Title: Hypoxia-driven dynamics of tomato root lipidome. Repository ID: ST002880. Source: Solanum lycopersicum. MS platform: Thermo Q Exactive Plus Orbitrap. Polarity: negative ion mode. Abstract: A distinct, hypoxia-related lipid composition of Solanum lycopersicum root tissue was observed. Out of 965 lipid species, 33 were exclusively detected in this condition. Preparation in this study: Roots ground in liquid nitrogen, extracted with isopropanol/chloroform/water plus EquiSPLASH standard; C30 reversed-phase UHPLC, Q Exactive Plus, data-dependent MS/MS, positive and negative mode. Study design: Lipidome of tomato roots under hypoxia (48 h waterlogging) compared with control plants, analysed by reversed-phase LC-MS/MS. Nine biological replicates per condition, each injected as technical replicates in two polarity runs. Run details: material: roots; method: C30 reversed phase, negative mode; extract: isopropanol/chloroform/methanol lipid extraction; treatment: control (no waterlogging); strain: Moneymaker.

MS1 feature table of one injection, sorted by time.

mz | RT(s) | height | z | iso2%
113.0225 | 1774 | 2.0e5 | - | -
150.8883 | 1776 | 8.9e4 | - | -
865.8379 | 1782 | 6.6e4 | 1 | -
138.0183 | 1785 | 1.7e5 | - | -
212.8450 | 1787 | 9.6e4 | - | -
338.8574 | 1787 | 7.2e4 | - | -
112.9441 | 1789 | 1.0e5 | - | -
879.8535 | 1790 | 3.3e5 | 1 | -
330.8568 | 1793 | 1.2e5 | 1 | -
255.8759 | 1794 | 6.3e4 | - | -
336.8554 | 1796 | 1.8e5 | - | -
112.9806 | 1797 | 1.5e5 | - | -
113.0219 | 1797 | 1.1e5 | - | -
113.0231 | 1800 | 2.2e5 | - | -
103.0385 | 1802 | 1.9e5 | - | -
135.8934 | 1802 | 8.5e4 | - | -
211.8501 | 1803 | 3.4e5 | - | -
196.8538 | 1808 | 6.0e4 | - | -
112.9802 | 1809 | 2.0e5 | - | -
112.9798 | 1814 | 2.0e5 | - | -
182.8558 | 1818 | 7.1e4 | - | -
367.9062 | 1820 | 6.9e4 | - | -
208.8480 | 1821 | 5.4e5 | - | -
214.8509 | 1821 | 4.3e5 | - | -
180.8586 | 1821 | 2.3e5 | - | -
112.9456 | 1821 | 1.9e5 | - | -
177.8590 | 1821 | 1.5e5 | - | -
213.8464 | 1821 | 1.4e5 | - | -
176.8581 | 1821 | 1.1e5 | - | -
211.8455 | 1821 | 9.4e4 | - | -
179.8593 | 1821 | 8.8e4 | - | -
182.8606 | 1821 | 8.8e4 | - | -
119.9456 | 1821 | 5.9e4 | - | -
178.8580 | 1823 | 1.4e5 | - | -
139.0057 | 1823 | 6.6e4 | - | -
179.8395 | 1825 | 1.4e5 | - | -
239.7599 | 1829 | 6.1e4 | - | -
214.8458 | 1830 | 3.3e5 | - | -
194.0814 | 1830 | 1.8e5 | - | -
138.0183 | 1830 | 1.8e5 | - | -
181.8365 | 1830 | 1.3e5 | - | -
113.0231 | 1831 | 2.4e5 | - | -
174.8599 | 1831 | 1.7e5 | - | -
299.9189 | 1831 | 1.5e5 | - | -
193.8147 | 1837 | 1.3e5 | - | -
201.8013 | 1841 | 2.1e5 | - | -
160.8408 | 1841 | 7.2e4 | - | -
162.8379 | 1841 | 6.5e4 | - | -
243.7549 | 1841 | 6.5e4 | - | -
112.9459 | 1842 | 1.8e5 | - | -
113.0235 | 1842 | 1.8e5 | - | -
216.8478 | 1842 | 1.5e5 | - | -
241.7576 | 1842 | 1.2e5 | - | -
137.0231 | 1842 | 1.0e5 | - | -
113.0227 | 1846 | 2.2e5 | - | -
323.8110 | 1848 | 7.0e4 | - | -
275.8240 | 1850 | 2.6e5 | - | -
112.9802 | 1850 | 2.2e5 | - | -
150.8883 | 1850 | 6.3e4 | - | -
113.0236 | 1851 | 2.0e5 | - | -
112.9448 | 1855 | 1.8e5 | - | -
112.9803 | 1857 | 2.0e5 | - | -
323.0471 | 1857 | 6.6e4 | - | -
113.0239 | 1861 | 1.5e5 | - | -
232.9862 | 1863 | 1.3e5 | - | -
117.9349 | 1864 | 3.3e5 | - | -
289.8661 | 1864 | 2.5e5 | - | -
319.8169 | 1864 | 2.0e5 | - | -
165.0182 | 1864 | 7.1e4 | - | -
113.0226 | 1865 | 2.4e5 | - | -
227.9813 | 1868 | 2.4e5 | - | -
321.8139 | 1868 | 2.1e5 | - | -
112.9805 | 1872 | 2.1e5 | - | -
112.9458 | 1872 | 2.1e5 | - | -
212.8450 | 1872 | 9.9e4 | - | -
273.8271 | 1874 | 2.7e5 | - | -
277.8210 | 1874 | 8.5e4 | - | -
258.8755 | 1878 | 8.3e4 | - | -
103.0385 | 1883 | 1.6e5 | - | -
112.9444 | 1884 | 1.8e5 | - | -
112.9802 | 1886 | 2.0e5 | - | -
113.0236 | 1889 | 1.8e5 | - | -
113.0227 | 1894 | 2.2e5 | - | -
171.0653 | 1897 | 7.8e4 | - | -
288.8647 | 1900 | 4.3e5 | - | -
284.8669 | 1900 | 3.8e5 | - | -
292.8676 | 1900 | 2.8e5 | - | -
286.8652 | 1900 | 2.6e5 | - | -
252.8768 | 1900 | 5.9e4 | - | -
287.8659 | 1901 | 3.8e5 | - | -
112.9449 | 1903 | 2.0e5 | - | -
150.8883 | 1903 | 6.6e4 | - | -
256.8747 | 1903 | 6.0e4 | - | -
112.9973 | 1906 | 6.0e4 | - | -
112.9808 | 1909 | 2.0e5 | - | -
113.0228 | 1910 | 2.5e5 | - | -
112.9457 | 1919 | 2.0e5 | - | -
150.8883 | 1921 | 6.0e4 | - | -
112.9445 | 1922 | 1.7e5 | - | -
212.8450 | 1922 | 7.3e4 | - | -
112.9802 | 1924 | 2.2e5 | - | -
112.9455 | 1925 | 2.1e5 | - | -
103.0385 | 1927 | 1.7e5 | - | -
100.9244 | 1932 | 1.1e5 | - | -
113.0219 | 1934 | 1.7e5 | - | -
150.8883 | 1934 | 5.9e4 | - | -
112.9452 | 1936 | 2.2e5 | - | -
117.9349 | 1940 | 3.5e5 | - | -
112.9457 | 1947 | 2.1e5 | - | -
103.0385 | 1950 | 1.4e5 | - | -
112.9801 | 1954 | 2.4e5 | - | -
113.0240 | 1959 | 1.6e5 | - | -
112.9805 | 1966 | 2.5e5 | - | -
113.0225 | 1968 | 2.6e5 | - | -
103.0385 | 1970 | 1.8e5 | - | -
114.9884 | 1970 | 1.7e5 | - | -
101.9322 | 1972 | 1.0e5 | - | -
113.0243 | 1986 | 8.6e4 | - | -
113.0227 | 1987 | 2.5e5 | - | -
116.9194 | 1992 | 3.3e5 | - | -
112.9457 | 1993 | 2.2e5 | - | -
112.9801 | 1997 | 2.5e5 | - | -
112.9449 | 1997 | 2.4e5 | - | -
212.8450 | 1997 | 8.0e4 | - | -
103.0385 | 1998 | 1.7e5 | - | -
117.9349 | 2000 | 3.3e5 | - | -
117.9349 | 2012 | 3.3e5 | - | -
113.0227 | 2012 | 2.7e5 | - | -
145.0494 | 2012 | 2.4e5 | - | -
150.8883 | 2012 | 7.2e4 | - | -
116.9194 | 2013 | 3.4e5 | - | -
100.9446 | 2013 | 1.1e5 | - | -
129.0180 | 2013 | 9.8e4 | - | -
117.9272 | 2014 | 3.1e5 | - | -
103.0385 | 2017 | 1.8e5 | - | -
215.0091 | 2017 | 7.6e4 | - | -
368.9612 | 2018 | 6.0e4 | - | -
112.9800 | 2020 | 2.2e5 | - | -
112.9460 | 2022 | 1.9e5 | - | -
100.9446 | 2022 | 1.2e5 | - | -
112.9447 | 2028 | 2.3e5 | - | -
113.0225 | 2028 | 1.4e5 | - | -
112.9801 | 2030 | 2.4e5 | - | -
112.9458 | 2035 | 2.2e5 | - | -
113.0237 | 2037 | 2.1e5 | - | -
117.9349 | 2040 | 3.0e5 | - | -
117.9349 | 2047 | 3.2e5 | - | -
113.0229 | 2047 | 2.5e5 | - | -
150.8884 | 2050 | 6.7e4 | - | -
112.9807 | 2052 | 2.5e5 | - | -
348.8855 | 2052 | 6.3e4 | - | -
112.9449 | 2053 | 2.1e5 | - | -
112.9805 | 2059 | 2.3e5 | - | -
112.9798 | 2064 | 2.0e5 | - | -
113.0228 | 2069 | 2.3e5 | - | -
112.9462 | 2071 | 1.6e5 | - | -
300.0675 | 2071 | 1.1e5 | - | -
162.0185 | 2071 | 1.1e5 | - | -
113.0236 | 2072 | 2.2e5 | - | -
114.9883 | 2072 | 1.8e5 | - | -
112.9459 | 2081 | 2.0e5 | - | -
158.8920 | 2082 | 6.0e4 | - | -
112.9807 | 2083 | 1.9e5 | - | -
113.0229 | 2086 | 2.5e5 | - | -
112.9800 | 2086 | 2.4e5 | - | -
103.0385 | 2087 | 2.0e5 | - | -
112.9801 | 2088 | 2.2e5 | - | -
113.0237 | 2089 | 2.2e5 | - | -
112.9804 | 2091 | 2.4e5 | - | -
112.9457 | 2099 | 2.0e5 | - | -
113.0228 | 2106 | 2.6e5 | - | -
112.9802 | 2109 | 2.4e5 | - | -
119.1064 | 2111 | 1.1e5 | - | -
156.8937 | 2111 | 1.1e5 | - | -
112.9462 | 2112 | 1.7e5 | - | -
100.9322 | 2115 | 5.6e5 | - | -
112.9804 | 2116 | 2.5e5 | - | -
158.9898 | 2125 | 1.0e5 | - | -
113.0224 | 2129 | 2.4e5 | - | -
112.9450 | 2133 | 2.4e5 | - | -
112.9803 | 2138 | 2.6e5 | - | -
113.0225 | 2139 | 2.6e5 | - | -
117.9349 | 2139 | 3.6e5 | - | -
100.9446 | 2141 | 1.3e5 | - | -
134.8935 | 2142 | 3.9e5 | - | -
112.9457 | 2142 | 2.4e5 | - | -
117.9272 | 2143 | 2.9e5 | - | -
103.0385 | 2150 | 1.7e5 | - | -
112.9801 | 2154 | 2.5e5 | - | -
112.9449 | 2161 | 2.4e5 | - | -
113.0239 | 2164 | 1.8e5 | - | -
113.0227 | 2165 | 2.7e5 | - | -
112.9807 | 2165 | 2.2e5 | - | -
112.9807 | 2170 | 2.4e5 | - | -
138.0184 | 2172 | 1.6e5 | 1 | -
158.8919 | 2173 | 6.8e4 | - | -
103.0385 | 2175 | 2.0e5 | - | -
117.9272 | 2177 | 3.3e5 | - | -
112.9882 | 2178 | 2.6e5 | - | -
112.9457 | 2178 | 2.3e5 | - | -
188.8870 | 2182 | 9.9e4 | - | -
113.0226 | 2183 | 2.5e5 | - | -
113.0235 | 2185 | 2.4e5 | - | -
100.9321 | 2186 | 5.5e5 | - | -
113.0222 | 2187 | 2.0e5 | - | -
112.9801 | 2193 | 2.5e5 | - | -
113.0231 | 2202 | 2.6e5 | - | -
100.9245 | 2202 | 1.2e5 | - | -
134.8933 | 2204 | 4.3e5 | - | -
113.0240 | 2204 | 1.5e5 | - | -
112.9458 | 2205 | 2.3e5 | - | -
122.0233 | 2208 | 7.3e4 | - | -
112.9802 | 2210 | 2.8e5 | - | -
112.9445 | 2212 | 2.0e5 | - | -
384.9351 | 2217 | 5.5e5 | - | -
113.0231 | 2219 | 2.5e5 | - | -
101.9322 | 2219 | 9.5e4 | - | -
112.9906 | 2224 | 7.0e4 | - | -
112.9457 | 2225 | 2.4e5 | - | -
158.8920 | 2226 | 6.7e4 | - | -
117.9349 | 2227 | 3.2e5 | - | -
112.9874 | 2227 | 2.1e5 | - | -
134.8933 | 2228 | 4.0e5 | - | -
145.0494 | 2228 | 2.3e5 | - | -
112.9800 | 2230 | 2.5e5 | - | -
160.9172 | 2231 | 1.9e5 | - | -
103.0385 | 2231 | 1.7e5 | - | -
113.0236 | 2236 | 2.5e5 | - | -
112.9806 | 2240 | 2.3e5 | - | -
117.9349 | 2241 | 2.9e5 | - | -
113.0226 | 2242 | 2.6e5 | - | -
112.9801 | 2242 | 2.2e5 | - | -
112.9443 | 2242 | 1.7e5 | - | -
117.9349 | 2246 | 2.8e5 | - | -
113.0227 | 2246 | 2.4e5 | - | -
103.0385 | 2249 | 1.6e5 | - | -
112.9802 | 2250 | 2.3e5 | - | -
112.9808 | 2250 | 2.3e5 | - | -
160.9172 | 2250 | 2.1e5 | - | -
113.0231 | 2255 | 2.7e5 | - | -
112.9894 | 2255 | 1.0e5 | - | -
112.9799 | 2257 | 2.3e5 | - | -
134.8936 | 2259 | 3.3e5 | - | -
112.9802 | 2261 | 2.5e5 | - | -
112.9803 | 2263 | 2.4e5 | - | -
103.0385 | 2267 | 1.7e5 | - | -
158.8920 | 2274 | 6.3e4 | - | -
113.0228 | 2277 | 2.7e5 | - | -
112.9448 | 2279 | 2.2e5 | - | -
113.0239 | 2283 | 1.9e5 | - | -
112.9802 | 2284 | 2.4e5 | - | -
103.0385 | 2284 | 1.7e5 | - | -
134.8935 | 2290 | 3.7e5 | - | -
112.9804 | 2290 | 2.5e5 | - | -
158.8920 | 2290 | 6.6e4 | - | -
138.0184 | 2291 | 1.7e5 | - | -
113.0233 | 2293 | 2.7e5 | - | -
520.9097 | 2293 | 1.8e5 | - | -
112.9449 | 2295 | 2.2e5 | - | -
113.0225 | 2297 | 2.4e5 | - | -
162.8923 | 2302 | 2.8e5 | - | -
112.9806 | 2302 | 2.4e5 | - | -
160.8915 | 2302 | 2.0e5 | - | -
202.9389 | 2302 | 1.7e5 | - | -
159.8927 | 2302 | 1.7e5 | - | -
156.8937 | 2302 | 1.7e5 | - | -
203.9402 | 2302 | 1.0e5 | - | -
161.8929 | 2302 | 9.7e4 | - | -
158.8920 | 2302 | 8.7e4 | - | -
164.8943 | 2302 | 8.5e4 | - | -
137.0343 | 2302 | 8.4e4 | - | -
249.9777 | 2302 | 7.0e4 | - | -
233.9302 | 2304 | 5.4e5 | - | -
230.9311 | 2304 | 5.0e5 | - | -
238.9318 | 2304 | 3.9e5 | - | -
232.9294 | 2304 | 3.3e5 | 1 | -
235.9305 | 2304 | 2.8e5 | - | -
204.9396 | 2304 | 2.7e5 | - | -
113.0233 | 2304 | 2.1e5 | - | -
188.8869 | 2304 | 1.9e5 | - | -
114.9884 | 2304 | 1.7e5 | - | -
198.9409 | 2304 | 1.7e5 | - | -
201.9400 | 2304 | 1.7e5 | - | -
452.9226 | 2304 | 1.1e5 | - | -
200.9393 | 2304 | 9.0e4 | - | -
206.9417 | 2304 | 8.6e4 | - | -
332.9215 | 2304 | 7.6e4 | - | -
157.0107 | 2304 | 6.0e4 | - | -
128.9582 | 2305 | 4.9e5 | - | -
260.9161 | 2305 | 3.1e5 | - | -
328.9036 | 2305 | 1.6e5 | - | -
262.9116 | 2305 | 1.2e5 | - | -
264.9342 | 2305 | 1.2e5 | - | -
329.9013 | 2305 | 1.0e5 | - | -
127.0363 | 2305 | 7.9e4 | - | -
196.9461 | 2305 | 7.8e4 | - | -
397.8888 | 2305 | 7.4e4 | - | -
117.9176 | 2307 | 4.0e5 | - | -
261.9139 | 2307 | 3.0e5 | - | -
130.9276 | 2307 | 2.7e5 | - | -
176.9123 | 2307 | 1.6e5 | - | -
125.9275 | 2307 | 1.5e5 | - | -
118.9313 | 2307 | 1.4e5 | - | -
101.9226 | 2307 | 1.4e5 | - | -
343.9947 | 2307 | 1.2e5 | - | -
226.9622 | 2307 | 1.1e5 | - | -
116.9314 | 2307 | 9.9e4 | - | -
235.0846 | 2307 | 9.3e4 | - | -
158.9228 | 2307 | 7.0e4 | - | -
115.9404 | 2307 | 6.3e4 | - | -
100.9244 | 2309 | 5.3e5 | 1 | 21
118.9253 | 2309 | 4.2e5 | - | -
131.9143 | 2309 | 3.8e5 | - | -
161.9174 | 2309 | 1.5e5 | - | -
280.8981 | 2309 | 1.4e5 | - | -
328.8309 | 2309 | 1.2e5 | - | -
150.8883 | 2309 | 7.9e4 | - | -
236.0824 | 2309 | 7.8e4 | - | -
328.8100 | 2309 | 7.7e4 | - | -
128.9272 | 2309 | 6.2e4 | - | -
224.8797 | 2310 | 4.5e5 | - | -
312.8361 | 2310 | 3.6e5 | 1 | -
228.9053 | 2310 | 3.2e5 | - | -
187.8879 | 2310 | 2.0e5 | - | -
184.8888 | 2310 | 1.8e5 | - | -
118.9350 | 2310 | 1.4e5 | - | -
147.9198 | 2310 | 1.4e5 | - | -
192.8895 | 2310 | 1.3e5 | - | -
326.8881 | 2310 | 1.2e5 | - | -
189.8881 | 2310 | 1.1e5 | - | -
186.8871 | 2310 | 1.0e5 | - | -
116.8860 | 2310 | 9.4e4 | - | -
132.9146 | 2310 | 5.9e4 | - | -
334.8545 | 2312 | 4.5e5 | - | -
221.8782 | 2312 | 4.1e5 | - | -
218.8773 | 2312 | 4.1e5 | - | -
333.8558 | 2312 | 3.9e5 | - | -
330.8567 | 2312 | 3.4e5 | 1 | 69
190.8874 | 2312 | 2.8e5 | - | -
242.9054 | 2312 | 2.6e5 | - | -
275.8954 | 2312 | 1.5e5 | - | -
117.9237 | 2312 | 1.4e5 | - | -
115.8786 | 2312 | 1.1e5 | - | -
144.8653 | 2312 | 9.4e4 | - | -
244.8228 | 2312 | 8.0e4 | - | -
246.8234 | 2312 | 7.3e4 | - | -
272.9012 | 2312 | 6.2e4 | - | -
158.9675 | 2312 | 6.1e4 | - | -
115.9590 | 2312 | 6.1e4 | - | -
335.8559 | 2313 | 2.7e5 | - | -
240.8248 | 2313 | 6.1e4 | - | -
351.9069 | 2315 | 1.6e5 | 1 | -
160.9781 | 2315 | 9.1e4 | - | -
116.9236 | 2315 | 8.3e4 | - | -
115.9595 | 2316 | 1.1e5 | - | -
336.9123 | 2316 | 9.6e4 | - | -
144.9783 | 2316 | 9.2e4 | - | -
260.8434 | 2316 | 7.0e4 | - | -
379.9381 | 2316 | 6.8e4 | - | -
307.8807 | 2316 | 6.7e4 | - | -
117.9176 | 2317 | 5.0e5 | - | -
101.9322 | 2317 | 4.4e5 | - | -
417.8755 | 2317 | 4.3e5 | 1 | 11
201.8582 | 2317 | 3.6e5 | 1 | -
228.8533 | 2317 | 1.7e5 | - | -
198.8636 | 2317 | 1.7e5 | - | -
134.9205 | 2317 | 1.6e5 | - | -
148.9378 | 2317 | 1.1e5 | - | -
144.9160 | 2317 | 1.1e5 | - | -
144.9281 | 2317 | 1.0e5 | - | -
197.8557 | 2317 | 1.0e5 | - | -
202.8566 | 2317 | 8.8e4 | - | -
358.8258 | 2317 | 8.5e4 | - | -
415.8812 | 2317 | 7.1e4 | 1 | -
193.0375 | 2317 | 6.5e4 | - | -
131.9143 | 2318 | 3.3e5 | - | -
147.9199 | 2318 | 1.9e5 | - | -
115.9150 | 2318 | 1.2e5 | - | -
362.8753 | 2318 | 5.9e4 | 1 | -
217.8533 | 2323 | 6.5e4 | - | -
144.9165 | 2325 | 1.0e5 | - | -
193.9304 | 2330 | 8.8e4 | - | -
147.9199 | 2330 | 1.7e5 | - | -
144.9164 | 2330 | 9.8e4 | - | -
144.9170 | 2330 | 8.6e4 | - | -
128.9272 | 2330 | 6.8e4 | - | -
134.8933 | 2331 | 5.1e5 | - | -
115.9151 | 2331 | 1.0e5 | - | -
115.9604 | 2333 | 9.2e4 | - | -
117.9176 | 2334 | 3.9e5 | - | -
144.9269 | 2334 | 6.7e4 | - | -
130.9276 | 2335 | 2.4e5 | - | -
144.9791 | 2336 | 8.0e4 | - | -
113.0232 | 2337 | 6.5e4 | - | -
115.8789 | 2339 | 9.0e4 | - | -
144.8655 | 2339 | 7.6e4 | - | -
115.9152 | 2339 | 8.7e4 | - | -
113.0229 | 2340 | 6.8e4 | - | -
117.9349 | 2341 | 4.8e5 | - | -
100.9244 | 2341 | 2.5e5 | - | -
